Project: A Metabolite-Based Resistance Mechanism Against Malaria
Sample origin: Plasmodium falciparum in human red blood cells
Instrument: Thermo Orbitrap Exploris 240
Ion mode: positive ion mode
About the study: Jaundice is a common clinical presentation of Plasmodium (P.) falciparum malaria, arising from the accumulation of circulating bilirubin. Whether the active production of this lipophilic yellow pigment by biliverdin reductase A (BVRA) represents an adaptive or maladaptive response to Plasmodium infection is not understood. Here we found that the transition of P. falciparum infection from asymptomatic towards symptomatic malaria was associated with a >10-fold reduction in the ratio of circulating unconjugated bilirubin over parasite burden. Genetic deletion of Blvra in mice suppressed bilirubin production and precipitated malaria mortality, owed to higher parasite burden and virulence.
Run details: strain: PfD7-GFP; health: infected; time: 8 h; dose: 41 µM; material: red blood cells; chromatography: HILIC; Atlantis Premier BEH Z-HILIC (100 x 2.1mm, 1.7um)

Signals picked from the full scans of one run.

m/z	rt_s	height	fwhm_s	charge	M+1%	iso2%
327.129	572	9.3e4	9	-	-	-
74.098	572	7.7e4	9	-	-	-
172.133	572	7.3e4	63	-	-	-
145.170	572	5.4e4	61	-	-	-
64.016	573	3.7e5	34	-	-	-
559.123	573	1.2e5	4	-	-	-
167.012	573	8.2e4	36	-	-	-
225.126	573	7.5e4	53	-	-	-
228.195	573	6.2e4	53	-	-	-
352.245	573	5.6e4	4	-	-	-
299.043	574	4.9e5	5	-	-	-
185.983	574	2.1e5	60	-	-	-
543.149	574	2.0e5	4	-	-	-
351.057	574	1.4e5	4	-	-	-
360.004	574	8.6e4	5	-	-	-
317.007	574	7.3e4	5	-	-	-
367.031	574	6.6e4	5	-	-	-
537.141	575	3.1e5	5	-	-	-
629.226	575	2.5e5	4	-	-	-
302.114	575	2.1e5	8	-	-	-
781.248	575	1.4e5	4	-	-	-
748.275	576	4.2e5	4	2	67	-
172.067	576	2.4e5	6	-	-	-
756.258	576	2.1e5	15	-	-	-
285.139	576	1.7e5	7	-	-	-
283.112	576	8.4e4	5	-	-	-
61.039	576	5.8e4	8	-	-	-
166.053	577	4.5e5	7	-	-	-
864.320	577	3.4e5	14	2	96	-
171.149	577	2.4e5	65	-	-	-
537.116	577	1.3e5	4	-	-	-
262.087	577	1.2e5	7	-	-	-
522.261	577	8.8e4	4	-	-	-
528.119	577	8.8e4	3	-	-	-
239.088	578	3.0e5	3	-	-	-
856.332	578	2.5e5	6	-	-	-
410.165	578	1.9e5	9	-	-	-
774.218	578	1.8e5	7	-	-	-
264.105	578	9.9e4	4	-	-	-
60.027	578	6.7e4	4	-	-	-
536.119	579	2.0e5	7	-	-	-
404.151	580	4.4e5	9	-	-	-
539.117	580	3.6e5	15	-	-	-
239.124	580	3.4e5	11	-	-	-
760.360	580	3.4e5	14	1	33	-
719.302	580	2.2e5	9	-	-	-
541.114	580	2.2e5	7	-	-	-
243.105	580	2.0e5	12	-	-	-
481.195	581	5.2e5	9	-	-	-
312.195	581	4.9e5	10	-	-	-
239.132	581	4.7e5	8	-	-	-
239.075	581	4.7e5	6	-	-	-
477.174	581	4.6e5	7	-	-	-
477.239	581	3.3e5	8	-	-	-
854.829	581	3.0e5	8	2	85	-
239.163	581	2.6e5	12	-	-	-
237.090	581	2.2e5	10	-	-	-
79.021	581	2.2e5	142	-	-	-
136.061	581	1.9e5	7	-	-	-
775.215	581	1.4e5	6	-	-	-
74.060	582	2.2e5	12	-	-	-
99.091	583	5.4e5	10	-	-	-
242.098	583	3.8e5	9	-	-	-
99.090	583	2.9e5	9	-	-	-
856.833	583	2.2e5	11	-	-	-
119.302	583	3.8e5	10	-	-	-
241.093	583	2.8e5	8	-	-	-
769.217	583	2.3e5	11	-	-	-
243.100	583	2.0e5	7	-	-	-
79.590	583	1.8e5	8	-	-	-
60.027	583	1.6e5	9	-	-	-
81.977	583	1.4e5	10	-	-	-
480.212	584	3.8e5	10	-	-	-
152.037	584	3.4e5	7	-	-	-
521.241	584	2.2e5	11	-	-	-
88.074	584	1.6e5	10	-	-	-
131.118	585	3.3e5	30	-	-	-
501.191	585	2.9e5	11	-	-	-
258.109	585	2.9e5	11	-	-	-
503.200	586	3.3e5	12	-	-	-
265.102	586	2.9e5	16	-	-	-
864.821	586	2.9e5	5	-	-	-
221.095	586	2.5e5	11	-	-	-
240.117	586	2.5e5	8	-	-	-
745.772	587	4.6e5	4	2	74	-
81.921	587	4.2e5	6	-	-	-
302.114	587	2.6e5	6	-	-	-
618.234	588	5.3e5	6	1	25	-
114.066	588	3.7e5	74	-	-	-
76.039	588	1.9e5	42	-	-	-
144.065	588	1.2e5	120	-	-	-
759.266	589	4.9e5	4	-	-	-
167.154	589	1.2e5	129	-	-	-
552.097	589	1.1e5	3	-	-	-
262.084	589	1.1e5	3	-	-	-
261.079	589	1.0e5	4	-	-	-
305.095	589	5.4e4	3	-	-	-
537.142	590	2.2e5	4	-	-	-
543.149	590	1.7e5	4	-	-	-
351.057	590	1.2e5	4	-	-	-
